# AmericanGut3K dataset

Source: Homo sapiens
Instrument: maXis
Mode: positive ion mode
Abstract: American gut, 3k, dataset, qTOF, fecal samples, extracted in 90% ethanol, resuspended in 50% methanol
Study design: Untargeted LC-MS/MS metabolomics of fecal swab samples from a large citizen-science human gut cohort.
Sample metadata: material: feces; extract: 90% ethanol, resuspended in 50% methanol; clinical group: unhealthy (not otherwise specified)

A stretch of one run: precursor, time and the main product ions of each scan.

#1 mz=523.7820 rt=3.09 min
15 to 50% | 521.227; 516.260; 515.774; 481.262; 471.241; 463.144; 438.233; 437.235; 413.301; 398.999; 362.690; 348.665; 320.110; 294.102; 286.125; 275.138; 272.089; 250.084; 233.128; 207.051; 189.054; 176.161; 175.081; 145.042; 89.055
over 50% | 515.264; 513.285; 504.275

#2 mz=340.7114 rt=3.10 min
up to 4% | 178.114; 168.107; 164.104; 111.071; 91.076
4 to 15% | 221.137; 199.124; 146.093; 134.087; 131.070; 90.063; 87.042
15 to 50% | 177.112; 155.098; 124.080; 102.067; 80.054
over 50% | 133.085; 89.059

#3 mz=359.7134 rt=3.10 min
4 to 15% | 352.206; 340.712; 321.124; 262.127; 251.078; 240.109; 233.071; 221.133; 218.099; 210.118; 196.089; 163.025; 155.097; 145.018; 80.054
15 to 50% | 351.705; 337.169; 277.100; 254.143; 232.131; 189.041; 188.103; 177.112; 144.077
over 50% | 351.202; 166.090; 133.085; 89.059

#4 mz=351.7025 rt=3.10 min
up to 4% | 349.180; 283.172; 254.141; 222.140; 193.074; 179.116; 178.114; 175.096; 167.091; 145.078; 135.097; 134.087; 87.043
4 to 15% | 232.130; 221.140; 210.115; 122.064; 90.061
15 to 50% | 188.100; 177.111; 166.090
over 50% | 144.076; 133.084; 89.059

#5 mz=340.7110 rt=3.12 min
up to 4% | 265.167; 178.116; 168.104; 157.083; 134.085; 107.069
4 to 15% | 221.137; 199.126; 164.105; 146.094; 111.074; 90.062; 87.042; 80.053
15 to 50% | 177.112; 155.099; 124.080; 102.066
over 50% | 133.085; 89.059

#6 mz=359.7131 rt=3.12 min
4 to 15% | 352.202; 351.700; 340.710; 321.117; 284.135; 277.097; 276.151; 262.127; 259.087; 254.146; 218.099; 195.090; 189.043; 175.096; 163.027; 131.069
15 to 50% | 351.203; 337.173; 240.110; 233.065; 232.128; 210.115; 188.102; 177.110; 166.089; 144.077
over 50% | 133.086; 89.059

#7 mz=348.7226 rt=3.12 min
up to 4% | 287.141; 276.151; 227.197; 143.982; 120.082; 85.069
4 to 15% | 347.178; 340.206; 309.185; 265.165; 210.116; 188.100; 175.098; 134.091; 124.079; 122.060; 117.091; 102.067; 87.042; 80.054
15 to 50% | 221.138; 199.126; 166.089; 155.099; 144.077
over 50% | 177.110; 133.085; 89.059

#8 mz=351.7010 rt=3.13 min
up to 4% | 349.169; 286.855; 247.107; 236.934; 219.070; 217.102; 207.028; 145.067; 137.057; 108.075; 91.064
4 to 15% | 327.961; 297.181; 283.176; 232.133; 221.136; 208.119; 199.094; 176.093; 168.069; 129.090
15 to 50% | 210.117; 188.102; 177.112; 166.090; 144.077; 133.085
over 50% | 89.058

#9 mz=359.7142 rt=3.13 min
4 to 15% | 340.715; 337.672; 321.122; 293.141; 287.149; 272.141; 251.069; 240.124; 233.073; 232.127; 221.134; 218.099; 217.105; 195.094; 188.083; 145.083; 134.091
15 to 50% | 351.201; 337.171; 210.116; 188.102; 177.113; 173.081; 166.089; 144.075; 133.088; 103.034
over 50% | 89.059

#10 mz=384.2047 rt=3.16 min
up to 4% | 374.210; 373.711; 373.214; 359.659; 326.192; 286.280; 233.069; 232.129; 221.136; 219.082; 210.114; 209.057; 207.054; 188.103; 177.113; 166.091; 163.027; 134.089; 89.015
4 to 15% | 382.193; 381.698; 144.075; 133.084; 89.059
over 50% | 384.204

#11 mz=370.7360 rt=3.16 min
up to 4% | 349.002; 243.147; 238.160; 210.120; 125.086; 107.070
4 to 15% | 369.185; 362.726; 362.224; 265.162; 208.135; 188.102; 186.118; 166.089; 146.093; 134.087; 131.068; 124.079; 87.044; 80.053
15 to 50% | 221.138; 199.125; 177.112; 155.098; 144.075; 102.066
over 50% | 133.085; 89.058

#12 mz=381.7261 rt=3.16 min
4 to 15% | 362.713; 362.224; 359.686; 277.096; 265.166; 262.128; 254.134; 251.084; 233.068; 221.137; 218.098; 207.054; 196.086; 189.042; 161.062; 145.017; 131.070
15 to 50% | 373.718; 240.115; 232.127; 210.115; 188.104; 177.109; 144.076
over 50% | 373.213; 166.091; 133.085; 89.059
